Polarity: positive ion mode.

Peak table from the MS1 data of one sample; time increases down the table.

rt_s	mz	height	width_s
674	568.226	5.1e0	5
674	111.878	4.1e0	5
675	169.986	1.2e1	10
675	469.242	3.3e1	3
675	505.266	1.9e1	8
675	101.078	1.3e1	7
675	558.179	1.2e1	3
676	113.017	1.6e1	21
676	100.017	9.8e0	5
676	637.219	7.1e0	5
676	128.956	2.3e1	10
676	101.507	6.1e0	7
676	482.332	6.1e0	5
676	109.527	5.1e0	5
677	143.967	2.9e1	16
677	125.973	5.7e0	4
678	527.248	2.1e1	5
678	110.525	5.1e0	7
678	443.193	4.8e0	5
679	337.281	1.0e1	3
679	124.964	5.1e0	5
679	128.960	2.5e1	8
680	460.301	6.1e0	4
680	241.896	1.6e1	4
680	532.224	4.1e0	4
681	140.996	1.3e1	4
681	125.976	6.9e0	6
681	111.524	2.7e1	17
681	144.977	1.1e1	3
682	112.523	1.7e1	19
682	469.250	3.4e1	7
682	117.962	8.1e0	3
683	452.246	1.8e1	3
683	577.241	7.1e0	4
683	522.858	5.1e0	4
683	142.994	8.9e0	2
683	529.256	6.1e0	6
684	634.216	5.1e0	10
684	560.220	4.1e0	4
684	596.309	1.0e1	3
684	561.190	9.1e0	5
685	130.973	2.1e1	12
685	241.898	1.8e1	5
685	158.971	3.4e1	11
685	128.954	1.9e1	3
685	287.640	1.3e1	6
685	617.259	5.1e0	4
685	739.188	4.1e0	3
685	270.892	4.1e0	4
686	102.094	1.3e1	7
686	581.304	9.1e0	5
686	183.989	6.1e0	4
686	508.248	5.1e0	5
686	145.963	1.5e1	4
686	289.635	7.3e0	4
687	101.072	1.1e1	4
687	110.528	5.5e0	5
687	130.019	5.1e0	7
687	102.134	7.1e0	4
687	112.980	4.1e0	5
687	127.969	4.1e0	5
688	333.253	2.4e1	6
688	532.360	1.8e1	5
688	102.100	1.2e1	8
688	137.980	9.1e0	4
688	167.994	5.1e0	3
689	139.990	3.3e1	4
689	100.014	1.5e1	11
689	185.992	8.1e0	3
689	143.966	2.6e1	8
690	128.958	2.5e1	4
690	487.256	3.5e1	4
690	537.318	2.3e1	4
690	107.076	6.1e0	6
690	100.964	5.1e0	4
690	309.207	4.1e0	4
691	110.025	3.1e1	10
691	489.254	9.9e0	4
691	142.997	9.0e0	4
691	403.174	7.1e0	4
691	112.961	6.1e0	5
691	309.041	5.1e0	3
692	201.016	1.8e1	4
692	130.968	1.5e1	5
692	521.831	4.1e0	3
692	113.021	2.0e1	18
692	169.989	9.1e0	5
692	286.141	7.1e0	2
693	333.261	2.0e1	4
693	596.322	4.1e0	5
693	159.973	6.1e0	3
694	101.076	1.2e1	5
694	154.000	5.1e0	9
694	156.999	1.4e1	3
694	102.091	1.2e1	4
694	145.970	1.1e1	5
694	114.079	5.1e0	7
695	479.309	3.5e1	3
695	184.995	2.0e1	5
695	558.172	9.1e0	4
695	144.990	8.1e0	3
696	542.324	5.1e0	4
696	287.644	5.6e0	10
697	269.221	5.1e0	3
698	335.268	3.5e1	14
698	469.246	2.7e1	4
698	184.991	3.8e1	3
698	635.213	1.1e1	5
698	110.531	4.8e0	4
699	129.958	4.1e0	3
699	165.989	1.2e1	5
699	452.252	9.1e0	5
700	153.011	4.1e0	3
700	101.015	6.1e0	6
701	100.016	9.1e0	5
701	225.001	4.1e0	6
701	139.032	4.1e0	5
702	110.022	3.3e1	37
702	241.896	1.4e1	6
702	144.985	1.1e1	6
702	471.262	1.0e1	3
703	143.969	2.7e1	10
703	140.999	1.9e1	4
703	115.970	2.5e1	23
703	113.018	1.6e1	7
703	145.963	1.4e1	10
703	258.897	6.1e0	8
704	130.975	1.4e1	10
704	102.130	6.1e0	4
705	507.295	1.0e1	7
705	169.982	6.1e0	6
705	354.281	9.4e0	5
705	166.994	4.1e0	5
706	137.970	8.1e0	7
706	184.992	3.5e1	10
706	101.516	7.1e0	2
706	256.918	7.1e0	4
706	126.966	4.1e0	4
707	101.074	1.4e1	21
707	496.347	1.9e1	4
708	113.022	1.7e1	6
708	489.273	1.5e1	5
708	182.198	5.1e0	6
708	158.967	4.0e1	16
709	224.001	1.5e1	3
709	159.974	1.0e1	8
709	115.972	2.3e1	7
709	242.891	6.1e0	3
709	144.993	6.1e0	4
710	112.522	1.7e1	16
710	112.969	1.3e1	8
710	337.281	1.2e1	6
710	116.978	5.1e0	4
710	306.895	5.1e0	3
710	109.519	4.4e0	5
710	158.971	3.5e1	6
710	279.246	2.0e1	5
711	100.018	9.6e0	5
711	102.133	7.6e0	5
711	204.147	3.0e0	4
711	141.003	2.4e1	3
711	154.976	1.6e1	5
711	213.900	5.1e0	4
712	393.323	7.1e0	5
712	114.017	6.1e0	8
712	101.013	9.1e0	5
712	155.981	5.1e0	4
713	522.283	2.2e1	7
713	127.970	6.1e0	5
713	528.411	1.8e1	4
713	371.281	7.1e0	5
713	126.964	6.2e0	5
713	147.982	4.3e0	4
714	110.526	6.1e0	3
714	102.035	5.4e0	6
714	111.988	1.1e1	4
714	179.004	5.1e0	3
715	445.328	4.3e1	8
715	185.986	9.1e0	4
715	286.911	6.1e0	4
716	110.023	3.8e1	22
716	410.359	3.6e1	12
716	423.337	2.6e1	6
716	140.997	2.0e1	5
716	100.964	3.2e0	3
717	484.396	3.2e1	11
717	201.014	2.1e1	8
717	100.015	1.8e1	8
717	446.321	8.1e0	4
717	366.334	4.1e1	6
718	424.365	2.3e1	4
718	467.377	1.3e1	5
718	322.302	1.1e1	2
718	130.020	5.1e0	7
719	379.316	4.2e1	5
719	579.298	1.9e1	3
720	380.349	3.4e1	5
720	258.929	7.1e0	4
720	397.338	6.1e0	5
720	597.285	6.1e0	7
720	109.978	4.1e0	5
720	114.976	7.1e0	4
720	110.525	7.1e0	8
721	366.328	2.9e1	4
721	440.367	3.4e1	6
721	313.248	2.3e1	10
721	102.097	1.3e1	4
721	433.243	1.2e1	7
722	141.005	1.6e1	6
723	113.023	1.8e1	11
723	102.136	4.1e0	6
723	112.522	1.7e1	9
724	101.074	1.1e1	3
724	358.279	1.0e1	6
725	156.995	1.2e1	6
725	528.431	1.5e1	6
725	579.294	1.1e1	4
725	110.977	4.7e0	8
725	108.963	4.1e0	5
726	149.966	6.3e0	4
726	497.353	3.9e1	14
726	158.969	2.8e1	10
726	484.393	2.5e1	8
727	468.398	1.8e1	3
727	113.020	1.8e1	6
727	144.992	1.3e1	4
727	597.294	5.1e0	5
728	522.368	3.8e1	3
728	101.514	1.1e1	8
728	166.993	4.1e0	4
728	336.310	2.0e1	5
729	401.299	3.8e1	3
729	440.367	3.0e1	4
729	454.378	3.7e1	7
729	158.964	2.6e1	3
729	415.320	2.0e1	5
730	145.961	1.6e1	9
730	137.967	1.0e1	2
730	371.289	1.6e1	6
731	139.996	4.0e1	5
731	402.298	1.5e1	3
731	102.096	1.2e1	7
731	327.264	1.1e1	4
731	213.898	6.1e0	8
731	143.964	3.5e1	13
731	115.970	3.0e1	20
731	114.019	7.6e0	7
731	488.351	6.1e0	3
731	103.019	3.0e0	4
732	424.369	2.3e1	7
732	454.399	1.6e1	3
732	497.360	3.2e1	5
732	379.319	2.5e1	4
732	243.894	1.7e1	3
732	367.335	7.1e0	5
732	597.300	6.1e0	3
733	201.015	1.2e1	4
733	456.344	5.1e0	4
734	154.982	2.7e1	4
734	415.304	1.9e1	5
734	165.990	1.8e1	12
734	579.298	1.4e1	4
734	113.519	4.1e0	9
735	184.991	3.2e1	7
735	149.957	1.1e1	5
735	449.316	4.1e0	5
735	182.986	3.7e1	3
736	137.975	1.1e1	5
736	111.983	7.7e0	2
737	112.522	2.4e1	9
737	196.006	5.1e0	5
737	272.888	4.1e0	5
737	102.093	8.1e0	5
738	100.017	1.2e1	6
738	139.027	7.1e0	4
738	241.892	2.2e1	5
739	110.025	2.9e1	6
739	108.962	6.1e0	6
739	130.014	5.1e0	5
739	110.022	3.7e1	7
739	113.019	2.5e1	15
740	102.097	1.0e1	5
740	394.360	6.7e0	4
740	158.971	2.9e1	7
740	144.996	1.0e1	6
740	258.894	9.1e0	5
741	201.010	1.3e1	3
741	130.975	1.3e1	4
741	108.027	4.1e0	4
741	180.997	3.2e0	5
741	128.957	2.0e1	10
741	157.003	7.2e0	4
742	110.521	5.1e0	3
742	112.963	5.1e0	9
742	111.525	3.8e1	25
743	142.997	1.7e1	5
743	101.073	1.3e1	8
744	102.130	5.1e0	5
744	112.524	2.7e1	10
744	145.969	1.7e1	7
744	154.967	1.1e1	4
744	112.972	9.1e0	6
744	142.962	5.2e0	3
745	108.967	6.1e0	4
745	164.001	5.1e0	4
746	340.376	1.2e1	3
746	114.015	8.1e0	6
746	241.888	1.7e1	4
746	107.076	4.1e0	4
748	102.511	5.7e0	4
748	215.903	5.1e0	2
748	224.000	2.2e1	8
748	556.456	1.0e1	4
748	279.165	9.1e0	3
748	205.093	8.1e0	4
749	188.977	5.1e0	6
749	185.988	1.0e1	6
750	512.426	1.1e1	8
750	158.005	5.1e0	3
750	144.997	9.1e0	5
752	241.897	2.5e1	5
752	276.068	6.1e0	2
752	124.967	6.1e0	4
753	149.031	2.2e1	10
753	111.981	1.1e1	3
753	185.994	1.0e1	4
753	108.966	9.1e0	6
753	182.982	3.6e1	5
753	142.991	1.3e1	4
753	301.147	9.1e0	4
753	102.131	7.1e0	7
754	301.158	1.7e1	6
754	101.077	1.4e1	16
754	109.527	5.1e0	5
754	115.969	3.1e1	6
755	182.989	3.1e1	5
755	156.990	8.8e0	4
755	188.986	5.1e0	5
755	158.964	2.8e1	7
756	314.916	5.1e0	3
757	113.970	3.6e1	39
757	138.987	1.0e1	4
758	149.029	3.0e1	7
758	140.997	2.5e1	4
758	256.936	8.1e0	4
758	102.041	4.1e0	5
758	241.894	2.1e1	5
758	523.379	1.1e1	4
759	101.514	8.1e0	4
759	112.520	2.0e1	5
759	117.964	1.5e1	6
759	126.976	5.1e0	9
760	145.961	1.5e1	4
760	468.399	1.4e1	6
760	205.092	6.1e0	9
760	639.191	4.1e0	4
760	150.035	4.1e0	6
761	512.432	1.3e1	5
761	151.983	5.1e0	4
762	337.292	4.2e1	5
762	125.973	1.5e1	12
762	111.800	4.1e0	5
762	130.975	1.2e1	12
762	112.965	7.1e0	8
762	108.968	7.1e0	5
762	169.988	4.4e0	4
763	243.896	2.4e1	10
763	178.997	9.1e0	5
763	114.973	6.1e0	4
764	186.988	2.7e1	6
764	340.373	1.4e1	2
764	124.969	1.0e1	4
764	186.005	6.1e0	5
764	100.968	5.1e0	4
764	151.991	4.6e0	4
764	140.473	3.0e0	4
764	110.023	4.1e1	40
764	108.023	4.1e0	5
764	556.465	4.1e0	5
765	102.132	1.0e1	3
765	139.030	5.1e0	4
765	182.972	3.9e1	12
765	245.896	1.3e1	3
767	112.520	2.5e1	10
767	429.327	1.7e1	4
767	468.406	1.2e1	5
767	424.368	9.1e0	6
767	101.510	1.4e1	4
768	145.964	1.8e1	9
768	142.997	1.3e1	5
768	284.918	1.2e1	5
768	101.012	1.0e1	2
768	364.347	4.2e0	4
769	105.973	4.1e0	4
769	186.985	3.6e1	11
769	102.517	5.1e0	4
769	109.023	4.1e0	4
769	168.004	4.1e0	5
769	107.074	4.1e0	5
770	337.285	2.6e1	6
